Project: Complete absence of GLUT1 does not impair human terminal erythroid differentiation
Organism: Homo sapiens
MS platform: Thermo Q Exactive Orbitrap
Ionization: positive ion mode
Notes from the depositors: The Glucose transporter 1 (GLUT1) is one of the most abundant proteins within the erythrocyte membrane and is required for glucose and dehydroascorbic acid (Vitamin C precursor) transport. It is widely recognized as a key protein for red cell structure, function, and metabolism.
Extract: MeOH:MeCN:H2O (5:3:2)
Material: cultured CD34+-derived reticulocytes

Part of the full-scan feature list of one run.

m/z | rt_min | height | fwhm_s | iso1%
629.194 | 1.55 | 9.9e3 | 11 | -
609.091 | 1.55 | 9.3e3 | 3 | -
70.959 | 1.55 | 7.7e3 | 6 | -
195.099 | 1.56 | 1.0e4 | 29 | -
129.053 | 1.56 | 8.3e3 | 17 | -
159.946 | 1.57 | 7.8e3 | 6 | -
132.077 | 1.57 | 8.5e3 | 4 | -
123.964 | 1.57 | 8.3e3 | 9 | -
70.074 | 1.57 | 7.8e3 | 4 | -
149.045 | 1.58 | 7.8e4 | 62 | -
381.152 | 1.58 | 6.3e4 | 11 | -
273.091 | 1.58 | 5.0e4 | 65 | -
72.938 | 1.58 | 4.7e4 | 56 | -
117.935 | 1.58 | 3.3e4 | 49 | -
138.986 | 1.58 | 3.3e4 | 42 | -
554.175 | 1.58 | 1.8e4 | 51 | -
267.156 | 1.58 | 1.7e4 | 34 | -
382.143 | 1.58 | 1.6e4 | 13 | -
148.060 | 1.58 | 8.5e3 | 9 | -
130.966 | 1.59 | 1.9e5 | 51 | -
148.977 | 1.59 | 6.4e4 | 48 | -
156.966 | 1.59 | 3.6e4 | 48 | -
240.123 | 1.59 | 2.2e4 | 29 | -
536.165 | 1.59 | 2.2e4 | 56 | -
107.951 | 1.59 | 1.7e4 | 48 | -
125.023 | 1.59 | 1.6e4 | 57 | -
149.966 | 1.59 | 1.5e4 | 41 | -
667.175 | 1.59 | 1.2e4 | 40 | -
163.998 | 1.59 | 1.1e4 | 33 | -
151.075 | 1.59 | 1.0e4 | 8 | -
213.185 | 1.59 | 1.0e4 | 13 | -
140.985 | 1.59 | 8.8e3 | 16 | -
213.148 | 1.59 | 7.8e3 | 6 | -
508.188 | 1.59 | 7.6e3 | 3 | -
222.112 | 1.60 | 2.4e5 | 30 | 14
224.128 | 1.60 | 1.9e5 | 27 | 14
391.284 | 1.60 | 1.3e5 | 76 | -
371.101 | 1.60 | 1.3e5 | 67 | -
428.036 | 1.60 | 1.1e5 | 49 | 13
200.972 | 1.60 | 6.4e4 | 56 | -
445.119 | 1.60 | 3.5e4 | 63 | -
463.130 | 1.60 | 2.7e4 | 61 | -
236.938 | 1.60 | 2.6e4 | 41 | -
322.992 | 1.60 | 2.4e4 | 36 | -
145.930 | 1.60 | 1.8e4 | 48 | -
450.018 | 1.60 | 1.7e4 | 32 | -
139.050 | 1.60 | 1.3e4 | 23 | -
341.003 | 1.60 | 1.3e4 | 21 | -
362.985 | 1.60 | 1.1e4 | 9 | -
117.980 | 1.60 | 9.3e3 | 17 | -
239.237 | 1.60 | 9.0e3 | 11 | -
150.979 | 1.60 | 8.4e3 | 4 | -
74.069 | 1.60 | 8.0e3 | 4 | -
176.972 | 1.61 | 4.1e4 | 48 | -
135.945 | 1.61 | 3.7e4 | 47 | -
171.993 | 1.61 | 3.4e4 | 51 | -
126.956 | 1.61 | 2.2e4 | 53 | -
146.961 | 1.61 | 1.4e4 | 49 | -
152.047 | 1.61 | 1.0e4 | 23 | -
210.933 | 1.61 | 1.0e4 | 5 | -
238.927 | 1.61 | 9.9e3 | 3 | -
115.039 | 1.61 | 9.7e3 | 11 | -
141.066 | 1.61 | 8.3e3 | 4 | -
225.016 | 1.62 | 9.8e3 | 15 | -
163.940 | 1.63 | 3.6e4 | 48 | -
210.061 | 1.63 | 1.1e4 | 6 | -
85.052 | 1.63 | 8.1e3 | 4 | -
305.069 | 1.64 | 2.3e4 | 3 | -
180.138 | 1.64 | 1.6e4 | 2 | -
129.018 | 1.64 | 1.0e4 | 6 | -
140.107 | 1.64 | 1.4e4 | 3 | -
87.506 | 1.64 | 1.2e4 | 3 | -
107.050 | 1.64 | 1.1e4 | 32 | -
186.956 | 1.65 | 1.8e5 | 48 | -
102.128 | 1.65 | 5.6e4 | 7 | -
295.119 | 1.65 | 3.4e4 | 4 | -
161.969 | 1.65 | 2.6e4 | 51 | -
297.115 | 1.65 | 2.4e4 | 4 | -
86.506 | 1.65 | 1.8e4 | 7 | -
182.117 | 1.65 | 1.5e4 | 12 | -
279.091 | 1.65 | 1.5e4 | 7 | -
88.113 | 1.65 | 1.5e4 | 6 | -
97.010 | 1.65 | 9.8e3 | 10 | -
137.060 | 1.65 | 9.5e3 | 6 | -
247.166 | 1.66 | 2.3e5 | 2 | -
210.112 | 1.66 | 9.8e4 | 3 | -
173.078 | 1.66 | 5.5e4 | 2 | -
208.133 | 1.66 | 3.5e4 | 3 | -
238.107 | 1.66 | 2.8e4 | 9 | -
96.515 | 1.66 | 2.0e4 | 69 | -
202.107 | 1.67 | 1.6e5 | 2 | -
263.102 | 1.67 | 9.5e4 | 3 | -
230.140 | 1.67 | 8.4e4 | 2 | -
240.180 | 1.67 | 6.8e4 | 2 | -
184.097 | 1.67 | 4.9e4 | 4 | -
206.139 | 1.67 | 4.8e4 | 1 | -
236.128 | 1.67 | 4.1e4 | 2 | -
264.081 | 1.67 | 3.6e4 | 1 | -
245.092 | 1.67 | 3.1e4 | 2 | -
165.113 | 1.67 | 1.8e4 | 2 | -
